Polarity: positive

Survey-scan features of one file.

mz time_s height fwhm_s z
438.378 977 1.9e1 5 -
590.553 978 6.4e1 27 -
601.530 978 3.8e1 5 -
644.204 978 3.5e1 3 -
658.220 978 3.2e1 3 -
692.677 978 3.1e1 3 -
585.504 978 2.6e1 5 -
597.616 978 2.4e1 4 -
687.613 978 2.3e1 4 -
443.332 978 2.2e1 4 -
559.489 978 2.2e1 4 -
484.371 978 2.0e1 7 -
571.488 978 1.9e1 3 -
228.198 978 1.4e1 4 -
656.221 978 6.8e1 4 -
619.584 978 5.2e1 6 -
631.576 978 4.2e1 3 -
663.629 978 3.1e1 4 -
532.497 978 1.7e1 7 -
795.521 978 1.3e1 3 -
608.602 979 5.9e1 6 -
632.590 979 5.8e1 6 -
596.600 979 5.6e1 2 -
602.546 979 5.0e1 5 -
609.607 979 4.3e1 3 -
565.546 979 3.7e1 10 -
1013.686 979 1.6e1 4 -
616.559 979 4.7e1 4 -
587.508 979 3.5e1 11 -
563.520 979 3.3e1 11 -
677.652 979 3.2e1 5 -
685.618 979 2.4e1 7 -
747.540 979 1.8e1 6 -
652.645 980 5.0e1 7 -
182.191 980 4.0e1 5 -
690.678 980 3.6e1 4 -
520.477 980 3.2e1 11 -
498.502 980 2.7e1 4 -
487.377 980 2.3e1 4 -
662.653 980 5.0e1 7 -
621.587 980 4.2e1 5 -
146.982 980 4.2e1 17 -
649.625 980 3.6e1 8 -
385.299 980 2.8e1 5 -
593.575 981 5.0e1 10 -
651.638 981 3.7e1 4 -
633.600 981 3.6e1 4 -
560.509 981 3.5e1 4 -
551.513 981 3.3e1 4 -
686.626 981 2.9e1 4 -
689.648 981 2.7e1 4 -
694.699 981 1.9e1 4 -
964.698 981 1.5e1 3 -
113.012 981 1.2e1 3 -
623.616 981 5.1e1 11 -
674.643 981 4.4e1 6 -
581.573 981 4.2e1 7 -
595.583 981 4.2e1 16 -
969.654 981 3.0e1 4 -
569.580 981 2.0e1 3 -
635.606 982 4.5e1 4 -
656.598 982 4.0e1 11 -
680.708 982 2.6e1 4 -
445.314 982 2.5e1 3 -
339.345 982 2.3e1 4 -
655.622 982 2.3e1 5 -
484.478 982 2.2e1 15 -
604.566 982 6.6e1 15 -
554.550 982 5.9e1 19 -
648.621 982 5.0e1 4 -
526.525 982 4.0e1 5 -
512.507 982 3.4e1 4 -
663.646 982 3.0e1 3 -
526.423 982 2.1e1 7 -
637.398 982 1.4e1 6 -
105.957 982 1.3e1 4 -
660.629 983 5.8e1 17 -
632.597 983 5.5e1 9 -
617.575 983 3.1e1 3 -
399.301 983 2.9e1 5 -
702.672 983 2.7e1 5 -
546.489 983 2.4e1 4 -
424.355 983 1.8e1 6 -
506.459 983 1.7e1 6 -
223.989 983 1.7e1 6 -
650.637 983 5.4e1 6 -
678.669 983 4.9e1 11 -
602.557 983 4.7e1 6 -
614.549 983 3.4e1 4 -
539.534 983 3.1e1 4 -
669.589 983 2.6e1 4 -
484.377 983 1.7e1 5 -
650.646 984 5.6e1 6 -
629.562 984 3.0e1 10 -
562.522 984 4.7e1 5 -
522.491 984 3.6e1 6 -
613.526 984 2.5e1 5 -
143.961 984 2.1e1 4 -
182.962 984 1.8e1 12 -
624.625 985 5.2e1 6 -
